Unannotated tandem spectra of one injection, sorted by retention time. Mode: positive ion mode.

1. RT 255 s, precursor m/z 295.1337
• 295.1301 <5>
• 235.0557 <4>
• 202.9500 <6>
• 199.0611 <4>
• 188.0841 <4>
• 188.0590 <4>
• 187.0771 <12>
• 174.0644 <5>
• 173.0583 <14>
• 171.0789 <5>
• 157.0596 <4>
• 149.0581 <10>
• 147.0817 <16>
• 122.0685 <11>
• 121.0647 <87>
• 107.0497 <100>
• 103.0520 <11>
• 91.0562 <4>

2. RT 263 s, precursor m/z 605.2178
• 605.2227 <5>
• 603.2113 <3>
• 482.1309 <5>
• 481.1306 <33>
• 480.1295 <100>
• 479.1204 <7>
• 478.1154 <3>
• 406.0934 <6>
• 315.0514 <12>
• 126.0909 <5>

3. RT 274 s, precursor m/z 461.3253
• 461.3221 <100>
• 444.2179 <6>
• 426.2205 <7>
• 409.1614 <5>
• 408.2113 <6>
• 380.2260 <8>
• 322.2148 <6>
• 289.1999 <6>
• 252.1429 <6>
• 204.1483 <5>
• 191.1887 <5>
• 178.1306 <5>
• 159.0371 <7>
• 149.0975 <12>
• 133.0960 <9>
• 124.1091 <6>
• 105.0713 <7>
• 91.0489 <6>

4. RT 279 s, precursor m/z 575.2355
• 575.2377 <11>
• 573.3056 <5>
• 572.0427 <4>
• 451.1600 <42>
• 450.1537 <100>
• 335.1191 <3>
• 332.1034 <4>
• 331.0977 <19>
• 330.0952 <69>
• 304.1136 <5>
• 283.1243 <3>
• 270.0711 <5>
• 267.1752 <4>
• 220.0922 <5>
• 208.1024 <5>
• 166.0902 <4>
• 133.0615 <4>
• 120.0834 <4>

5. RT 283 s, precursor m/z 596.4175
• 596.4191 <56>
• 308.1586 <7>
• 307.1593 <14>
• 306.1536 <100>
• 304.1380 <50>
• 288.1404 <20>
• 246.1355 <7>
• 180.1033 <5>
• 163.1468 <13>
• 149.1283 <9>
• 144.1020 <26>
• 137.1316 <18>
• 135.1173 <5>
• 123.1158 <6>
• 121.0978 <6>
• 109.1034 <7>
• 95.0830 <5>
• 84.0765 <8>

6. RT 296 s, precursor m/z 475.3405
• 475.3364 <100>
• 473.3723 <6>
• 473.2838 <6>
• 342.0620 <6>
• 334.1498 <6>
• 289.1160 <6>
• 284.2542 <6>
• 213.1632 <6>
• 212.1579 <6>
• 209.1284 <6>
• 201.1627 <6>
• 196.0140 <6>
• 149.1018 <12>
• 133.0966 <7>
• 131.0869 <8>
• 102.0400 <6>
• 84.0823 <17>
• 81.0693 <8>

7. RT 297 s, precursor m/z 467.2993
• 467.2987 <100>
• 407.2748 <7>
• 399.3416 <8>
• 389.2679 <12>
• 381.3126 <15>
• 365.2631 <17>
• 355.2582 <9>
• 295.1530 <8>
• 227.1800 <8>
• 199.1338 <9>
• 177.0915 <10>
• 175.1482 <12>
• 173.1326 <11>
• 159.1180 <10>
• 147.1211 <11>
• 145.0986 <11>
• 135.1130 <9>
• 119.0824 <7>

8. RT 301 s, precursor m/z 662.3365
• 602.0200 <3>
• 342.1905 <22>
• 341.1856 <100>
• 340.2095 <3>
• 324.1767 <8>
• 323.1767 <4>
• 312.1625 <5>
• 220.1210 <9>
• 204.1236 <4>
• 203.1186 <29>
• 202.1064 <4>
• 147.0773 <5>
• 122.0666 <5>
• 121.0638 <59>

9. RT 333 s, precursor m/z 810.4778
• 810.4832 <48>
• 552.5489 <8>
• 379.2854 <7>
• 373.1213 <6>
• 372.1298 <22>
• 356.1317 <7>
• 355.1249 <16>
• 355.0728 <5>
• 354.1180 <100>
• 261.1843 <5>
• 247.1718 <11>
• 205.1933 <23>
• 201.1621 <8>
• 197.0966 <7>
• 196.0951 <63>
• 191.1804 <7>
• 178.0860 <9>
• 123.1198 <5>

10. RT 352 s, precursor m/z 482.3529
• 465.2595 <4>
• 464.2821 <5>
• 323.2817 <29>
• 322.2746 <100>
• 306.8686 <4>
• 304.2689 <5>
• 299.2589 <6>
• 281.1142 <4>
• 189.1277 <5>
• 184.0730 <4>
• 165.0911 <20>
• 155.0065 <4>
• 149.0963 <9>
• 144.0806 <4>
• 121.0955 <5>
• 109.0998 <8>
• 107.0879 <4>
• 98.0595 <7>

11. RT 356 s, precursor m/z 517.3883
• 517.3826 <100>
• 515.3680 <15>
• 488.3897 <8>
• 487.3710 <15>
• 486.3693 <3>
• 460.2192 <4>
• 449.2603 <15>
• 282.2717 <6>
• 265.2758 <6>
• 264.2700 <19>
• 252.2652 <5>
• 216.0711 <4>
• 184.0726 <36>
• 184.0050 <7>
• 175.1474 <3>
• 174.0234 <4>
• 141.0647 <7>
• 125.0013 <4>

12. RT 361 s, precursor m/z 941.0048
• 720.3617 <5>
• 442.2259 <4>
• 435.2711 <4>
• 316.1565 <5>
• 311.1730 <4>
• 299.1407 <8>
• 298.1435 <9>
• 285.0994 <4>
• 275.1049 <5>
• 242.1828 <4>
• 209.0920 <7>
• 201.1240 <4>
• 189.1131 <4>
• 188.1112 <4>
• 187.1085 <100>
• 187.0794 <10>
• 129.1020 <21>
• 102.0558 <7>

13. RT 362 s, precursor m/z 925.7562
• 922.0121 <15>
• 612.3658 <7>
• 583.2921 <8>
• 499.2858 <8>
• 484.2263 <9>
• 456.2364 <15>
• 435.2669 <12>
• 371.1416 <9>
• 357.2680 <8>
• 343.1473 <9>
• 316.1509 <7>
• 298.1345 <7>
• 272.1690 <7>
• 209.0938 <15>
• 188.1093 <22>
• 187.1087 <100>
• 143.1184 <8>
• 129.1012 <10>

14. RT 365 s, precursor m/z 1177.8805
• 786.5931 <4>
• 785.5898 <9>
• 376.2932 <4>
• 375.2896 <17>
• 358.2828 <26>
• 357.2791 <100>
• 339.2689 <6>

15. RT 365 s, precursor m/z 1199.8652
• 808.5762 <5>
• 807.5715 <10>
• 433.2926 <9>
• 417.2890 <4>
• 416.2856 <25>
• 415.2822 <100>

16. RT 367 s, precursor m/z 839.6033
• 487.3456 <5>
• 449.3136 <7>
• 448.3125 <26>
• 448.2533 <3>
• 447.3108 <100>
• 447.2448 <5>
• 430.2997 <6>
• 429.2981 <18>
• 429.2425 <4>
• 412.2885 <3>
• 411.2869 <9>
• 377.2667 <7>
• 333.2432 <8>
• 316.2350 <6>
• 315.2314 <16>
• 298.2305 <3>
• 297.2227 <7>

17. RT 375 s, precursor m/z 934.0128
• 755.3725 <8>
• 684.3534 <11>
• 614.2829 <7>
• 613.2983 <18>
• 501.2312 <8>
• 500.2185 <27>
• 499.2908 <12>
• 473.3231 <8>
• 387.1330 <20>
• 290.0770 <10>
• 242.1818 <6>
• 209.0947 <7>
• 188.1123 <8>
• 187.1076 <100>
• 187.0703 <7>
• 155.0688 <8>
• 143.1144 <8>
• 129.1027 <15>

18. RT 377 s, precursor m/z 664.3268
• 353.1743 <5>
• 337.2361 <12>
• 337.1047 <5>
• 335.2177 <6>
• 334.1389 <14>
• 333.2033 <10>
• 332.1956 <25>
• 331.1901 <68>
• 313.1801 <5>
• 303.1943 <19>
• 289.1407 <5>
• 286.1884 <34>
• 285.1847 <100>
• 268.1768 <6>
• 267.1745 <19>
• 243.1371 <10>
• 225.1275 <6>
• 215.1078 <8>

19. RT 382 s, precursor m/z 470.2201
• 285.1524 <8>
• 258.1585 <12>
• 257.1535 <100>
• 239.1430 <7>
• 229.1594 <9>
• 229.1225 <9>
• 215.1035 <7>
• 201.0903 <17>
• 201.0610 <7>
• 196.0605 <22>
• 189.0922 <19>
• 187.0734 <10>
• 178.0522 <7>
• 175.0770 <19>
• 163.0402 <32>
• 161.0594 <12>
• 135.0424 <9>
• 123.1169 <7>

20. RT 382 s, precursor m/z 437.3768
• 435.2733 <100>
• 402.3470 <8>
• 401.3499 <32>
• 384.3259 <45>
• 357.2358 <9>
• 333.2379 <20>
• 328.2538 <9>
• 299.2586 <73>
• 296.1472 <10>
• 295.1543 <22>
• 268.2642 <16>
• 203.1833 <8>
• 199.1497 <8>
• 175.1201 <15>
• 158.0912 <34>
• 153.1272 <10>
• 149.1319 <10>
• 133.1033 <10>

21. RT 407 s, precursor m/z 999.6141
• 482.2997 <27>
• 481.2923 <51>
• 453.2961 <38>
• 439.3200 <59>
• 438.3106 <36>
• 437.3038 <100>
• 435.2876 <34>
• 419.2999 <29>
• 409.3153 <26>
• 393.3066 <28>
• 391.2999 <41>
• 235.1329 <78>
• 203.1779 <52>
• 203.1429 <31>
• 201.1617 <47>
• 191.1772 <86>
• 187.1479 <91>
• 163.1488 <28>

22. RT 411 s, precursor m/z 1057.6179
• 1057.6240 <100>
• 729.4465 <6>
• 523.5140 <6>
• 518.3211 <12>
• 454.2919 <6>
• 426.2296 <7>
• 425.2203 <5>
• 405.1601 <6>
• 401.1781 <9>
• 393.1552 <7>
• 380.1575 <7>
• 366.2016 <6>
• 365.1996 <7>
• 339.2885 <11>
• 184.0757 <12>
• 173.0866 <7>
• 155.0672 <10>
• 104.1076 <10>

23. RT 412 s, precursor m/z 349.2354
• 349.2348 <100>
• 333.2372 <3>
• 306.1835 <6>
• 305.1768 <11>
• 289.2157 <8>
• 287.1645 <3>
• 277.0380 <3>
• 253.1548 <3>
• 253.0919 <4>
• 218.1516 <3>
• 187.0309 <3>
• 173.1332 <6>
• 119.0876 <4>
• 116.9874 <9>
• 110.0651 <6>
• 98.9774 <13>
• 92.0569 <4>
• 86.0981 <4>

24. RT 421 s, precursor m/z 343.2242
• 343.2232 <100>
• 298.3138 <7>
• 284.2927 <11>
• 251.0705 <8>
• 224.0793 <5>
• 223.0773 <15>
• 221.9958 <5>
• 205.0752 <4>
• 195.0810 <21>
• 195.0514 <4>
• 168.0868 <4>
• 167.0864 <13>
• 163.0770 <5>
• 150.9673 <4>
• 134.0215 <4>
• 115.0129 <4>
• 105.0332 <9>
• 98.9738 <4>

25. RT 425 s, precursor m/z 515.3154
• 478.3302 <11>
• 460.2496 <5>
• 459.2476 <100>
• 415.2207 <3>
• 334.9583 <4>
• 313.2738 <36>
• 240.1011 <5>
• 216.9780 <6>
• 184.0737 <8>
• 146.9825 <20>
• 104.1068 <49>
• 86.0981 <4>

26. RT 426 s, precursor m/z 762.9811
• 519.3179 <3>
• 518.3208 <14>
• 515.3199 <3>
• 497.3460 <7>
• 496.3414 <16>
• 479.3316 <5>
• 478.3308 <17>
• 478.2576 <4>
• 460.2635 <7>
• 459.2509 <20>
• 421.2945 <6>
• 393.2582 <10>
• 313.2796 <4>
• 240.1010 <3>
• 185.0773 <5>
• 184.0740 <26>
• 105.1108 <8>
• 104.1065 <100>

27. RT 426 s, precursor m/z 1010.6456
• 585.1832 <4>
• 546.3524 <3>
• 520.3350 <4>
• 519.3246 <28>
• 518.3201 <100>
• 510.3542 <5>
• 498.3503 <4>
• 497.3406 <14>
• 496.3352 <36>
• 478.3301 <9>
• 460.2531 <11>
• 459.2469 <35>
• 459.1893 <3>
• 313.2717 <5>
• 184.0724 <22>
• 155.0631 <4>
• 105.1101 <6>
• 104.1072 <50>

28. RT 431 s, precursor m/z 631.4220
• 354.2011 <9>
• 353.1999 <57>
• 351.1580 <3>
• 337.1968 <4>
• 336.1924 <17>
• 335.1898 <100>
• 333.2398 <7>
• 319.2262 <5>
• 318.1813 <5>
• 317.1785 <17>

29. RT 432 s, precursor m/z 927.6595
• 632.4410 <4>
• 631.4241 <7>
• 614.4155 <6>
• 613.4141 <14>
• 596.4102 <12>
• 595.4001 <39>
• 497.3375 <5>
• 496.3474 <7>
• 453.2966 <5>
• 371.2076 <8>
• 354.2003 <18>
• 353.1998 <83>
• 336.1930 <17>
• 335.1893 <100>
• 318.1801 <5>
• 317.1755 <27>
• 184.0718 <7>
• 104.1066 <4>

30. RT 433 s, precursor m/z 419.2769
• 419.2767 <100>
• 417.2646 <6>
• 402.3577 <7>
• 401.3606 <11>
• 399.1864 <4>
• 385.3365 <6>
• 384.3309 <8>
• 359.2562 <6>
• 353.1989 <11>
• 335.1885 <43>
• 328.2676 <5>
• 317.1778 <6>
• 295.1397 <4>
• 250.2269 <4>
• 193.1266 <3>
• 165.0900 <7>
• 124.0820 <3>
• 95.0869 <3>

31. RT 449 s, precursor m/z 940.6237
• 546.3434 <5>
• 545.3401 <30>
• 544.3371 <100>
• 523.3556 <4>
• 522.3553 <16>
• 486.2666 <15>
• 485.2655 <61>
• 184.0742 <5>
• 104.1077 <25>

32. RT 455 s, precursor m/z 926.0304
• 825.4893 <14>
• 810.4144 <20>
• 739.3783 <22>
• 668.3411 <36>
• 598.3067 <26>
• 597.3043 <54>
• 485.2262 <21>
• 484.2241 <100>
• 456.2327 <25>
• 372.1412 <18>
• 371.1396 <93>
• 359.2273 <13>
• 343.1438 <19>
• 274.0871 <23>
• 260.1622 <13>
• 211.1407 <13>
• 203.1361 <13>
• 171.1108 <22>

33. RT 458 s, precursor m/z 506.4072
• 506.4036 <98>
• 503.3582 <5>
• 433.1925 <3>
• 184.0738 <19>
• 132.1035 <33>
• 105.1108 <5>
• 104.1073 <100>

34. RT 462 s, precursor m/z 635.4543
• 370.2000 <4>
• 369.1917 <4>
• 357.2091 <4>
• 356.2196 <16>
• 355.2165 <100>
• 352.1809 <5>
• 339.1968 <9>
• 338.2081 <13>
• 337.2059 <60>
• 319.1943 <6>
• 261.1023 <15>
• 243.0887 <5>

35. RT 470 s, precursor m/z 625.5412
• 624.0359 <13>
• 623.0323 <71>
• 622.0290 <100>
• 558.0143 <6>
• 541.0094 <8>
• 540.0055 <18>
• 478.9925 <4>
• 477.9899 <7>
• 475.9956 <5>
• 455.9866 <4>
• 413.9775 <3>
• 393.9724 <5>
• 331.9569 <3>
• 295.2630 <5>
• 259.2417 <3>

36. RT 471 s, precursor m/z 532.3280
• 374.2578 <3>
• 373.2565 <25>
• 372.2524 <100>
• 355.2460 <9>
• 354.2435 <35>
• 264.0841 <4>
• 260.1278 <6>
• 243.1192 <3>
• 242.1186 <15>
• 166.0504 <7>
• 154.0508 <5>
• 107.0873 <3>

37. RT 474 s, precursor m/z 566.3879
• 428.3616 <3>
• 427.3569 <13>
• 371.3003 <3>
• 205.1220 <6>
• 166.0946 <16>
• 165.0916 <100>

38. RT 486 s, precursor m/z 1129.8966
• 361.3005 <3>
• 360.2975 <25>
• 359.2941 <100>
• 342.2869 <4>
• 341.2838 <14>
• 323.2730 <5>
• 263.2007 <3>
• 249.1844 <3>
• 195.1383 <3>

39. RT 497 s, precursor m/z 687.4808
• 393.2533 <4>
• 392.2474 <23>
• 391.2451 <100>
• 353.1608 <5>
• 331.2231 <4>
• 320.2279 <7>
• 319.2238 <40>

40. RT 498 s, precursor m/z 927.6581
• 633.4301 <5>
• 632.4277 <20>
• 631.4223 <54>
• 372.2144 <3>
• 371.2076 <13>
• 355.2002 <4>
• 354.2027 <20>
• 353.2002 <100>
• 335.1889 <20>
• 271.1200 <3>
• 253.1097 <5>

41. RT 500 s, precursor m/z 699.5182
• 697.4145 <61>
• 639.4101 <6>
• 393.2455 <9>
• 392.2509 <20>
• 391.2457 <100>
• 391.1923 <4>
• 365.2042 <6>
• 355.1592 <5>
• 353.1686 <5>
• 347.2201 <7>
• 344.2516 <4>
• 332.2638 <5>
• 331.2610 <19>
• 331.2287 <10>
• 329.1665 <4>
• 317.1556 <4>
• 276.1614 <4>
• 161.1363 <4>

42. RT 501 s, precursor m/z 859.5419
• 859.5372 <100>
• 626.3068 <1>
• 496.3682 <1>
• 489.2691 <1>
• 470.3444 <1>
• 463.3102 <2>
• 434.2577 <1>
• 403.1647 <1>
• 386.2697 <1>
• 359.2534 <1>
• 353.2181 <1>
• 335.1993 <1>
• 327.1700 <1>
• 320.1060 <1>
• 293.0862 <1>
• 252.1859 <1>
• 155.0706 <1>
• 91.0581 <1>

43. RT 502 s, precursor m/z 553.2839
• 553.2815 <100>
• 551.3647 <6>
• 537.2776 <3>
• 535.2581 <3>
• 525.2828 <12>
• 524.2472 <3>
• 510.2655 <4>
• 509.2578 <9>
• 509.2166 <5>
• 495.2485 <3>
• 482.2651 <3>
• 465.2229 <8>
• 453.2637 <5>
• 414.3147 <3>
• 391.2272 <3>
• 293.0799 <3>
• 207.0181 <3>
• 96.0527 <3>

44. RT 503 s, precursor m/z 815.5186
• 815.5128 <100>
• 554.5365 <1>
• 553.5439 <2>
• 552.5305 <3>
• 469.2333 <1>
• 425.2282 <1>
• 407.2103 <2>
• 391.2443 <2>
• 365.2000 <2>
• 363.1813 <1>
• 348.1979 <1>
• 347.1952 <2>
• 347.1226 <1>
• 345.1841 <1>
• 219.0204 <2>
• 201.0093 <1>
• 149.0869 <1>
• 134.0954 <1>

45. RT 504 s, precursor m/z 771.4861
• 771.4830 <100>
• 623.4048 <1>
• 472.2664 <1>
• 429.3231 <1>
• 403.3521 <1>
• 399.2792 <1>
• 398.2733 <4>
• 397.2692 <18>
• 397.2177 <1>
• 394.2518 <1>
• 393.2639 <1>
• 357.2859 <1>
• 353.1970 <1>
• 339.2644 <1>
• 309.1182 <1>
• 247.2091 <1>
• 184.0758 <1>
• 167.0701 <1>

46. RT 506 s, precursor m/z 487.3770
• 487.3741 <100>
• 449.2553 <18>
• 389.2484 <5>
• 388.2499 <9>
• 371.2438 <6>
• 370.2393 <6>
• 277.1626 <5>
• 253.0770 <5>
• 251.0776 <10>
• 250.0710 <95>
• 247.0811 <5>
• 232.0593 <28>
• 208.0960 <7>
• 186.9723 <5>
• 175.1513 <4>
• 166.0502 <5>
• 164.0331 <12>
• 162.0930 <9>

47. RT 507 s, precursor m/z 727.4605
• 727.4570 <100>
• 501.0825 <1>
• 392.2442 <1>
• 391.2421 <3>
• 390.2334 <1>
• 389.2818 <2>
• 389.2307 <3>
• 388.2775 <3>
• 362.2704 <2>
• 361.2740 <4>
• 351.1601 <1>
• 339.1844 <1>
• 305.1125 <1>
• 289.1590 <1>
• 279.2242 <1>
• 248.2178 <1>
• 182.0858 <1>
• 109.1035 <1>

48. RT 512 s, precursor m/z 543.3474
• 507.3642 <4>
• 506.3573 <11>
• 506.2936 <3>
• 488.2816 <6>
• 487.2788 <100>
• 477.2145 <5>
• 341.3058 <25>
• 334.9611 <4>
• 240.0968 <4>
• 184.0716 <6>
• 146.9825 <22>
• 105.1093 <4>
• 104.1079 <55>
• 86.0968 <4>

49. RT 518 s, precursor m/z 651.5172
• 352.2538 <21>
• 351.2501 <100>
• 323.2555 <12>

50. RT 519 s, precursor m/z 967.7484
• 669.4846 <9>
• 668.4843 <40>
• 667.4819 <100>
• 640.4915 <13>
• 639.4869 <33>
• 376.2453 <4>
• 375.2419 <17>
• 358.2354 <12>
• 357.2314 <54>
• 339.2206 <15>

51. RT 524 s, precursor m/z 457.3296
• 457.3268 <100>
• 455.3301 <10>
• 338.1899 <1>
• 335.1782 <1>
• 321.2781 <8>
• 295.2004 <2>
• 271.2058 <2>
• 203.0211 <1>
• 199.0721 <1>
• 189.1628 <1>
• 188.1530 <1>
• 187.1520 <2>
• 165.0907 <6>
• 163.1452 <1>
• 157.1044 <1>
• 149.1012 <1>
• 119.0850 <1>
• 107.0831 <2>

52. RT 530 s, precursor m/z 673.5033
• 622.0308 <4>
• 508.3507 <4>
• 445.0176 <4>
• 376.2488 <14>
• 375.2502 <100>
• 373.2356 <8>
• 363.2778 <4>
• 361.9135 <4>
• 359.2521 <7>
• 355.2155 <10>
• 336.2608 <4>
• 333.2433 <4>
• 323.1413 <3>
• 322.2439 <12>
• 321.2401 <73>
• 275.1902 <4>
• 242.8325 <5>
• 210.9316 <3>

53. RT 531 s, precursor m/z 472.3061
• 472.3070 <20>
• 372.2549 <10>
• 354.2433 <4>
• 316.2979 <4>
• 238.0708 <7>
• 220.0623 <6>
• 197.0636 <11>
• 196.0598 <100>
• 179.0518 <5>
• 178.0499 <52>
• 160.0393 <16>
• 153.0438 <5>
• 134.0594 <5>

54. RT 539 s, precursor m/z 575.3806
• 575.3756 <100>
• 518.3669 <3>
• 517.3689 <11>
• 492.2307 <3>
• 490.2426 <8>
• 472.2358 <8>
• 468.2455 <3>
• 446.2626 <7>
• 404.7544 <4>
• 392.1470 <3>
• 374.2240 <3>
• 333.2175 <8>
• 249.0602 <2>
• 239.0840 <4>
• 215.0434 <3>
• 161.1460 <3>
• 105.0699 <3>
• 95.0807 <2>

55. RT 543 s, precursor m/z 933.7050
• 637.4623 <8>
• 636.4592 <37>
• 635.4566 <100>
• 373.2289 <11>
• 356.2212 <5>
• 355.2185 <30>
• 337.2076 <7>

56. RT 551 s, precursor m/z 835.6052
• 487.3634 <6>
• 486.3641 <32>
• 485.3599 <100>
• 484.3501 <47>
• 483.3447 <5>
• 374.2441 <10>
• 373.2357 <52>
• 321.2761 <5>

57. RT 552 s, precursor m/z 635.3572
• 576.3401 <7>
• 575.3356 <18>
• 557.3287 <5>
• 423.2878 <21>
• 373.2186 <17>
• 356.2141 <14>
• 355.2141 <100>
• 338.2679 <5>
• 338.2115 <5>
• 337.2725 <14>
• 337.2060 <41>
• 322.2419 <16>
• 321.2406 <82>
• 299.0943 <9>
• 231.0880 <13>
• 165.0529 <10>
• 163.1456 <5>
• 123.0433 <6>

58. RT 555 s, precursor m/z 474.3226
• 197.0626 <10>
• 196.0603 <100>
• 179.0513 <6>
• 178.0497 <62>
• 160.0395 <17>
• 153.0414 <4>
• 134.0600 <8>
• 132.0429 <3>

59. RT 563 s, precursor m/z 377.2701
• 377.2661 <100>
• 342.2741 <6>
• 335.1944 <8>
• 297.2067 <6>
• 295.1935 <10>
• 281.1108 <6>
• 247.9348 <6>
• 238.9130 <6>
• 231.0255 <6>
• 211.1204 <6>
• 165.1208 <7>
• 160.1230 <9>
• 134.9786 <6>
• 131.0868 <12>
• 119.0848 <7>
• 108.0796 <9>
• 98.9753 <6>
• 98.0697 <6>

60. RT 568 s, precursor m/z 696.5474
• 377.2357 <8>
• 362.2735 <9>
• 361.2701 <97>
• 359.2654 <13>
• 358.7634 <46>
• 358.2618 <100>
• 198.1276 <28>
• 189.1220 <18>

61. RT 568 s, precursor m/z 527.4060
• 378.2402 <9>
• 377.2349 <32>
• 359.2654 <8>
• 358.7650 <22>
• 358.2627 <54>
• 335.2238 <8>
• 321.2781 <6>
• 207.1303 <4>
• 198.1273 <91>
• 190.1239 <5>
• 189.1213 <100>
• 177.1215 <5>
• 134.9958 <5>
• 116.9851 <5>
• 109.1005 <4>
• 98.9746 <16>

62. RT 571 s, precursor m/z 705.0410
• 395.2102 <18>
• 393.2112 <17>
• 377.2323 <19>
• 368.2870 <8>
• 368.2523 <6>
• 367.2812 <44>
• 366.7628 <6>
• 366.2608 <8>
• 365.2513 <6>
• 363.2781 <12>
• 362.2743 <16>
• 361.2721 <23>
• 359.2663 <14>
• 358.7647 <43>
• 358.2635 <100>
• 321.2774 <16>
• 198.1273 <37>
• 189.1220 <35>

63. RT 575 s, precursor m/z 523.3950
• 523.3904 <6>
• 521.3474 <7>
• 245.1271 <9>
• 216.1031 <6>
• 205.1176 <7>
• 191.1094 <6>
• 188.9743 <4>
• 185.1058 <7>
• 184.0700 <20>
• 165.0917 <11>
• 157.0901 <4>
• 156.0779 <20>
• 155.0119 <12>
• 149.1359 <6>
• 145.0834 <8>
• 144.0791 <100>
• 114.0539 <4>
• 104.1068 <9>

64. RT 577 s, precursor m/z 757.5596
• 461.2614 <5>
• 427.2785 <6>
• 426.2757 <7>
• 404.2857 <35>
• 403.2817 <100>
• 401.2597 <9>
• 400.2558 <7>
• 399.2487 <5>
• 378.2665 <23>
• 377.2651 <96>
• 377.2050 <6>
• 358.2819 <7>
• 357.2777 <33>
• 353.2587 <5>
• 247.1734 <5>
• 245.0455 <10>
• 201.1607 <6>
• 184.0714 <9>

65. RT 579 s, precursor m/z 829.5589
• 829.5677 <35>
• 575.3250 <4>
• 461.2263 <3>
• 428.2909 <10>
• 427.2749 <65>
• 426.2736 <100>
• 377.2752 <4>
• 377.2505 <3>
• 277.2138 <9>
• 213.0864 <3>

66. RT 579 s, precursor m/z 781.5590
• 501.1895 <10>
• 461.2508 <8>
• 443.2530 <6>
• 439.2808 <7>
• 438.2726 <7>
• 428.2828 <16>
• 427.2760 <65>
• 426.2734 <100>
• 425.2543 <7>
• 379.2752 <6>
• 378.2751 <7>
• 377.2673 <74>
• 375.2438 <40>
• 357.2785 <9>
• 337.2028 <10>
• 277.2135 <14>
• 191.1029 <6>
• 151.0758 <6>

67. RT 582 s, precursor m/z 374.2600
• 355.2185 <7>
• 339.2063 <4>
• 338.2094 <22>
• 337.2034 <100>
• 320.1964 <5>
• 319.1929 <38>
• 263.2352 <6>
• 245.2272 <4>
• 175.1480 <4>
• 167.0230 <13>
• 149.0120 <23>
• 131.0014 <19>
• 121.1002 <4>
• 112.9911 <5>
• 109.1005 <7>
• 95.0837 <6>
• 93.0720 <4>
• 91.0525 <4>

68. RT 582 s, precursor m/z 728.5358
• 393.2310 <5>
• 378.2673 <10>
• 377.2646 <100>
• 376.2538 <4>
• 375.7596 <3>
• 375.2534 <18>
• 374.7584 <40>
• 374.2565 <76>
• 338.2081 <4>
• 337.2717 <5>
• 337.2042 <18>
• 319.1945 <5>
• 263.2358 <5>
• 243.1434 <7>
• 206.1250 <6>
• 197.1187 <16>

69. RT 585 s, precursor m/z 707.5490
• 379.2738 <4>
• 378.2693 <22>
• 377.2635 <100>
• 376.2523 <23>
• 375.2486 <91>
• 354.2653 <16>
• 353.2649 <62>

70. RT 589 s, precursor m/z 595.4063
• 539.3950 <3>
• 339.2867 <3>
• 336.1869 <9>
• 335.1857 <59>
• 318.1836 <19>
• 317.1779 <100>
• 297.2098 <4>
• 95.0863 <3>

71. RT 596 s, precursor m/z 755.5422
• 404.2824 <14>
• 403.2805 <60>
• 402.2655 <7>
• 401.2629 <27>
• 400.2529 <13>
• 399.2490 <20>
• 377.2593 <4>
• 376.2504 <28>
• 375.2488 <100>
• 374.3008 <21>
• 125.0212 <5>

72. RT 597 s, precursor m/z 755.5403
• 404.2839 <17>
• 403.2820 <61>
• 402.2661 <4>
• 401.2627 <12>
• 400.2553 <5>
• 399.2509 <7>
• 377.2559 <4>
• 376.3105 <4>
• 376.2538 <24>
• 375.3062 <27>
• 375.2513 <100>
• 374.3032 <89>

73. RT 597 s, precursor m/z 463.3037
• 463.2974 <54>
• 405.2854 <9>
• 404.2767 <21>
• 403.2771 <83>
• 361.2608 <8>
• 323.1976 <8>
• 299.0510 <7>
• 293.1099 <7>
• 205.1169 <13>
• 203.1095 <9>
• 199.1296 <6>
• 189.0592 <6>
• 166.0948 <10>
• 165.0916 <100>
• 164.0839 <6>
• 149.0987 <22>
• 135.1217 <9>
• 123.0875 <10>

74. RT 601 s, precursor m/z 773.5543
• 404.2831 <24>
• 403.2805 <100>
• 401.2651 <12>
• 394.2626 <27>
• 393.2599 <99>
• 343.2566 <5>
• 333.2386 <3>

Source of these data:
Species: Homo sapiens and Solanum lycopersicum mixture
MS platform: maXis
Serum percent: 25
Material: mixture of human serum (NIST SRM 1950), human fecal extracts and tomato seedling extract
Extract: 70/30 methanol/water, SPE Oasis HLB
Data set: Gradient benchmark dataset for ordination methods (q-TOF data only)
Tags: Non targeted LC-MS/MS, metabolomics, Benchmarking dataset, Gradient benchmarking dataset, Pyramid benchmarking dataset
